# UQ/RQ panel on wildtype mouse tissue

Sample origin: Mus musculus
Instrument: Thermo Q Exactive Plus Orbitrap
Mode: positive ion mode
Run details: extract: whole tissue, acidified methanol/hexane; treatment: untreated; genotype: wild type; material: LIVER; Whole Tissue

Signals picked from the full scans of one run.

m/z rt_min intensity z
812.662 5.59 6.8e4 1
817.609 5.59 6.5e4 1
834.592 5.59 6.1e4 1
833.586 5.60 6.8e4 -
889.668 5.62 7.3e4 -
970.788 5.63 7.5e4 1
764.522 5.64 7.9e4 1
991.714 5.64 7.1e4 1
923.770 5.69 7.0e4 -
939.735 5.69 6.8e4 -
927.693 5.69 5.4e4 -
923.753 5.82 6.2e4 -
967.715 5.85 4.0e5 1
951.740 5.85 2.6e5 1
946.789 5.85 2.3e5 1
941.700 5.86 7.3e5 1
920.769 5.86 3.7e5 1
915.685 5.86 1.7e5 1
899.712 5.86 9.8e4 1
647.503 5.86 6.4e4 -
945.714 5.86 6.1e4 -
601.529 5.86 5.2e4 -
925.726 5.87 3.8e5 1
684.606 5.89 6.1e4 -
683.601 5.90 7.6e4 -
865.676 5.94 1.0e5 -
901.729 5.99 8.7e4 1
875.712 6.00 8.8e4 1
866.681 6.00 6.3e4 -
891.688 6.01 2.3e5 1
917.703 6.01 1.9e5 1
923.774 6.01 7.0e4 -
870.750 6.02 1.1e5 1
758.223 6.03 1.2e5 1
612.607 6.08 6.6e4 1
640.589 6.14 1.3e5 -
610.579 6.20 8.4e4 1
641.593 6.21 5.9e4 1
612.610 6.26 1.1e5 -
881.655 6.26 7.4e4 1
934.701 6.26 6.2e4 -
969.731 6.29 3.5e5 1
953.757 6.29 2.0e5 1
948.808 6.29 1.5e5 1
943.716 6.30 6.1e5 1
927.742 6.32 3.6e5 1
922.787 6.32 2.8e5 1
903.748 6.40 1.7e5 1
898.787 6.40 1.1e5 -
601.527 6.40 6.0e4 -
893.705 6.41 4.6e5 1
919.719 6.41 2.8e5 1
867.691 6.41 2.3e5 1
872.773 6.41 1.7e5 1
899.804 6.41 6.3e4 1
877.729 6.42 2.9e5 1
851.716 6.42 1.5e5 1
846.759 6.42 8.1e4 1
879.760 6.42 6.1e4 -
841.681 6.45 5.2e4 -
929.765 6.57 1.3e5 1
946.734 6.57 1.3e5 -
924.810 6.58 9.6e4 -
668.620 6.61 2.2e5 -
971.747 6.64 9.9e4 -
955.776 6.65 7.2e4 1
669.624 6.66 1.1e5 -
638.608 6.67 1.8e5 1
881.665 6.68 8.8e4 -
972.749 6.68 7.1e4 -
880.633 6.68 5.5e4 -
696.651 6.74 2.3e5 1
879.630 6.74 8.5e4 -
881.653 6.76 6.2e4 -
666.641 6.78 1.1e5 1
907.694 6.86 7.5e4 -
905.768 6.89 2.7e5 1
900.809 6.89 1.4e5 1
921.735 6.90 3.8e5 1
601.527 6.90 6.8e4 -
895.719 6.93 5.9e5 1
874.788 6.93 2.2e5 1
879.752 6.94 4.5e5 1
881.774 6.94 8.8e4 -
854.735 6.95 9.6e4 1
848.774 6.95 7.1e4 1
869.706 6.96 2.3e5 1
914.731 6.96 5.5e4 -
853.733 6.99 1.5e5 -
832.242 6.99 6.3e4 1
931.797 7.02 6.1e4 1
947.747 7.03 7.9e4 1
907.674 7.12 1.2e5 -
934.696 7.12 5.4e4 -
881.652 7.26 7.0e4 1
908.682 7.28 7.7e4 -
949.762 7.44 6.6e4 1
923.752 7.46 2.8e5 1
902.825 7.47 1.2e5 1
881.768 7.52 3.2e5 1
